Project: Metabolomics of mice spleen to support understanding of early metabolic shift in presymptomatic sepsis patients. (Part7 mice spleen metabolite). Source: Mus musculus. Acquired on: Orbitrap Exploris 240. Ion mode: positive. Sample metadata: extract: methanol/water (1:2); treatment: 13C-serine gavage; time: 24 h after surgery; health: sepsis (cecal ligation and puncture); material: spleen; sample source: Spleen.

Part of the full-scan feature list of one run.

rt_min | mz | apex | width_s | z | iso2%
9.58 | 440.358 | 3.6e5 | 3 | - | -
9.58 | 396.332 | 3.6e5 | 4 | - | -
9.58 | 352.306 | 3.2e5 | 4 | - | -
9.58 | 335.279 | 3.1e5 | 4 | - | -
9.59 | 499.314 | 2.3e6 | 9 | 2 | -
9.59 | 284.331 | 6.2e5 | 7 | - | -
9.60 | 477.301 | 1.7e6 | 9 | 2 | -
9.60 | 936.568 | 4.9e5 | 9 | 1 | -
9.61 | 285.206 | 1.4e6 | 4 | 1 | -
9.61 | 892.542 | 6.9e5 | 9 | 1 | 21
9.61 | 330.337 | 5.6e5 | 5 | 1 | -
9.63 | 325.199 | 1.9e6 | 4 | 1 | -
9.63 | 455.288 | 1.0e6 | 9 | 2 | -
9.63 | 724.452 | 4.9e5 | 4 | 1 | -
9.64 | 848.516 | 1.2e6 | 7 | 1 | 17
9.64 | 433.274 | 3.8e5 | 9 | 2 | -
9.65 | 804.489 | 1.3e6 | 8 | 1 | 16
9.66 | 427.267 | 2.7e6 | 5 | 1 | -
9.66 | 422.311 | 1.2e6 | 5 | 1 | -
9.67 | 760.463 | 1.3e6 | 9 | 1 | 17
9.67 | 405.285 | 7.8e5 | 5 | 1 | -
9.67 | 375.290 | 4.9e5 | 4 | - | -
9.68 | 203.128 | 1.5e6 | 4 | 1 | -
9.68 | 217.143 | 1.5e6 | 5 | 1 | -
9.68 | 716.437 | 1.1e6 | 9 | 1 | 14
9.68 | 185.117 | 9.7e5 | 5 | - | -
9.68 | 231.159 | 8.1e5 | 5 | 1 | -
9.68 | 310.208 | 3.4e5 | 7 | - | -
9.69 | 397.304 | 4.2e5 | 4 | 2 | -
9.70 | 111.117 | 2.8e6 | 2 | - | -
9.70 | 672.411 | 1.0e6 | 9 | 1 | 12
9.72 | 309.204 | 2.0e6 | 7 | - | -
9.72 | 628.384 | 7.7e5 | 9 | 1 | -
9.72 | 540.332 | 3.7e5 | 9 | 1 | -
9.73 | 318.264 | 7.7e5 | 7 | 1 | -
9.73 | 584.358 | 5.7e5 | 9 | 1 | -
9.73 | 372.347 | 4.4e5 | 3 | 1 | -
9.76 | 444.362 | 3.1e5 | 5 | - | -
9.90 | 343.332 | 7.2e5 | 5 | 1 | -
9.95 | 285.242 | 3.3e5 | 9 | - | -
9.97 | 568.340 | 1.2e6 | 5 | 1 | -
9.99 | 463.131 | 1.3e6 | 4 | 1 | 26
9.99 | 371.101 | 4.3e5 | 4 | 1 | -
9.99 | 480.157 | 4.2e5 | 4 | 1 | -
9.99 | 297.082 | 3.3e5 | 4 | - | -
9.99 | 445.120 | 3.0e5 | 4 | 1 | -
10.02 | 566.322 | 4.0e5 | 5 | 1 | -
10.03 | 402.358 | 1.9e6 | 5 | 1 | -
10.03 | 353.230 | 3.6e5 | 9 | - | -
10.05 | 272.258 | 1.4e6 | 4 | 1 | -
10.05 | 294.240 | 3.1e5 | 5 | - | -
10.15 | 228.232 | 1.0e6 | 5 | 1 | -
10.20 | 299.258 | 7.3e5 | 11 | 1 | -
10.20 | 313.274 | 4.9e5 | 12 | 1 | -
10.25 | 261.242 | 6.0e5 | 5 | - | -
10.27 | 568.340 | 2.9e5 | 5 | - | -
10.28 | 363.172 | 8.2e5 | 4 | 1 | -
10.28 | 385.154 | 4.5e5 | 4 | - | -
10.31 | 283.263 | 3.7e5 | 133 | 1 | -
10.34 | 544.340 | 5.5e5 | 5 | 1 | -
10.39 | 520.340 | 4.5e5 | 5 | 1 | -
10.46 | 471.236 | 6.0e5 | 4 | 1 | -
10.46 | 364.342 | 5.6e5 | 5 | 1 | -
10.46 | 371.101 | 4.7e5 | 5 | 1 | 20
10.46 | 444.299 | 3.4e5 | 5 | - | -
10.46 | 449.254 | 3.0e5 | 4 | - | -
10.50 | 228.232 | 3.9e5 | 7 | - | -
10.59 | 408.368 | 6.7e5 | 5 | 1 | -
10.59 | 515.263 | 3.2e5 | 5 | - | -
10.60 | 488.325 | 8.6e5 | 5 | 1 | -
10.60 | 379.238 | 4.5e5 | 5 | 1 | -
10.63 | 172.133 | 9.3e5 | 6 | 1 | -
10.63 | 155.107 | 4.8e5 | 9 | - | -
10.65 | 325.235 | 1.4e6 | 4 | 1 | -
10.65 | 194.115 | 6.4e5 | 7 | - | -
10.65 | 303.253 | 6.3e5 | 4 | - | -
10.65 | 285.242 | 5.6e5 | 5 | 1 | -
10.67 | 424.363 | 3.9e5 | 10 | - | -
10.71 | 452.395 | 7.8e5 | 5 | 1 | -
10.72 | 532.351 | 7.4e5 | 5 | 1 | -
10.72 | 688.521 | 3.2e5 | 5 | 1 | -
10.73 | 705.437 | 3.6e5 | 5 | 2 | -
10.73 | 683.926 | 3.3e5 | 6 | 2 | -
10.74 | 644.494 | 4.3e5 | 5 | - | -
10.77 | 683.424 | 4.1e5 | 5 | 1 | -
10.78 | 661.411 | 5.3e5 | 5 | 2 | -
10.78 | 600.468 | 5.1e5 | 5 | - | -
10.81 | 639.398 | 6.7e5 | 6 | 2 | -
10.81 | 556.442 | 5.9e5 | 7 | - | -
10.82 | 512.416 | 5.9e5 | 6 | 1 | -
10.83 | 496.421 | 6.7e5 | 5 | 1 | -
10.83 | 576.378 | 3.4e5 | 5 | 1 | -
10.84 | 617.385 | 7.4e5 | 6 | 2 | -
10.85 | 336.326 | 3.4e5 | 11 | - | -
10.86 | 595.372 | 8.2e5 | 5 | 2 | -
10.86 | 468.389 | 5.3e5 | 7 | 1 | -
10.86 | 368.425 | 3.7e5 | 63 | 1 | -
10.91 | 573.359 | 1.0e6 | 5 | 2 | -
10.94 | 551.345 | 9.2e5 | 5 | 2 | -
10.94 | 540.447 | 4.0e5 | 5 | 1 | -
10.95 | 399.359 | 5.1e5 | 5 | 1 | -
10.97 | 529.332 | 8.3e5 | 6 | 2 | -
11.01 | 732.547 | 3.6e5 | 5 | 1 | -
11.02 | 507.319 | 6.7e5 | 6 | 2 | -
11.03 | 253.214 | 6.9e5 | 5 | 1 | -
11.03 | 688.521 | 4.7e5 | 5 | 1 | -
11.03 | 255.232 | 4.0e5 | 7 | - | -
11.05 | 644.494 | 6.0e5 | 5 | 1 | -
11.06 | 485.306 | 3.5e5 | 6 | - | -
11.08 | 600.468 | 7.4e5 | 5 | 1 | -
11.11 | 413.266 | 1.0e6 | 13 | 1 | -
11.12 | 391.284 | 3.0e6 | 13 | 1 | 4
11.12 | 556.442 | 8.7e5 | 5 | 1 | -
11.13 | 864.525 | 3.9e5 | 6 | 1 | -
11.14 | 512.416 | 1.0e6 | 5 | 1 | -
11.17 | 468.389 | 1.2e6 | 5 | 1 | -
11.17 | 820.500 | 4.5e5 | 5 | 1 | 21
11.18 | 275.258 | 2.1e6 | 5 | 1 | -
11.18 | 292.285 | 3.6e5 | 5 | - | -
11.19 | 654.332 | 1.7e6 | 6 | 1 | 8
11.19 | 424.363 | 1.3e6 | 5 | 1 | 6
11.19 | 699.267 | 3.2e5 | 92 | - | -
11.20 | 380.337 | 9.4e5 | 5 | 1 | -
11.22 | 363.311 | 5.6e5 | 5 | 1 | -
11.22 | 776.474 | 4.6e5 | 6 | 1 | -
11.23 | 319.284 | 9.6e5 | 5 | 1 | -
11.23 | 336.311 | 6.7e5 | 5 | 1 | -
11.25 | 698.264 | 9.8e5 | 118 | - | -
11.25 | 683.294 | 6.7e5 | 107 | - | -
11.26 | 732.447 | 3.8e5 | 6 | 1 | -
11.27 | 269.247 | 3.6e5 | 7 | - | -
11.29 | 660.308 | 9.2e5 | 110 | - | -
11.30 | 688.421 | 3.0e5 | 6 | 1 | -
11.35 | 678.338 | 4.8e5 | 107 | 1 | -
11.40 | 746.562 | 3.1e5 | 8 | 1 | -
11.44 | 702.536 | 4.4e5 | 8 | 1 | -
11.49 | 658.510 | 6.3e5 | 8 | 1 | -
11.50 | 614.484 | 7.7e5 | 9 | 1 | -
11.51 | 553.407 | 5.4e5 | 20 | 1 | -
11.55 | 570.458 | 9.1e5 | 9 | 1 | 7
11.57 | 526.431 | 8.7e5 | 9 | - | -
11.61 | 482.405 | 8.4e5 | 8 | 1 | -
11.64 | 438.379 | 6.1e5 | 9 | - | -
11.66 | 255.232 | 4.5e5 | 7 | 1 | -
11.68 | 315.253 | 4.8e5 | 6 | 1 | -
11.72 | 702.536 | 3.8e5 | 9 | - | -
11.73 | 371.316 | 1.2e6 | 13 | 1 | -
11.75 | 554.176 | 7.2e5 | 5 | 1 | 34
11.75 | 371.101 | 3.7e5 | 5 | 1 | -
11.79 | 658.510 | 5.4e5 | 7 | 1 | -
11.83 | 430.389 | 6.5e5 | 7 | 1 | -
11.87 | 570.458 | 7.6e5 | 8 | 1 | -
11.90 | 526.431 | 8.1e5 | 8 | 1 | -
11.91 | 440.410 | 7.0e5 | 6 | 1 | -
11.94 | 482.405 | 7.1e5 | 8 | - | -
12.00 | 300.290 | 3.9e5 | 7 | 1 | -
12.18 | 278.245 | 8.6e5 | 6 | 1 | -
12.39 | 479.371 | 3.3e5 | 33 | - | -
12.41 | 353.266 | 8.5e5 | 9 | 1 | -
12.41 | 289.274 | 3.0e5 | 12 | - | -
12.71 | 628.499 | 3.1e5 | 12 | 1 | -
12.77 | 584.473 | 3.9e5 | 12 | 1 | -
12.83 | 540.447 | 4.3e5 | 13 | 1 | -
12.86 | 496.421 | 4.0e5 | 14 | 1 | -
12.92 | 282.279 | 1.1e6 | 7 | 1 | -
12.93 | 452.395 | 3.2e5 | 12 | 1 | -
13.02 | 313.274 | 3.1e6 | 7 | 1 | -
13.03 | 348.311 | 1.3e6 | 7 | 1 | -
13.03 | 369.240 | 1.1e6 | 7 | 1 | -
13.32 | 540.447 | 2.9e5 | 10 | - | -
13.98 | 496.421 | 3.0e5 | 7 | 1 | -
14.04 | 452.395 | 3.1e5 | 8 | 1 | -
14.08 | 649.303 | 3.4e5 | 48 | - | -
14.09 | 654.259 | 5.7e5 | 47 | - | -
14.63 | 312.326 | 2.9e6 | 15 | 1 | -
14.91 | 628.195 | 3.3e5 | 8 | - | -
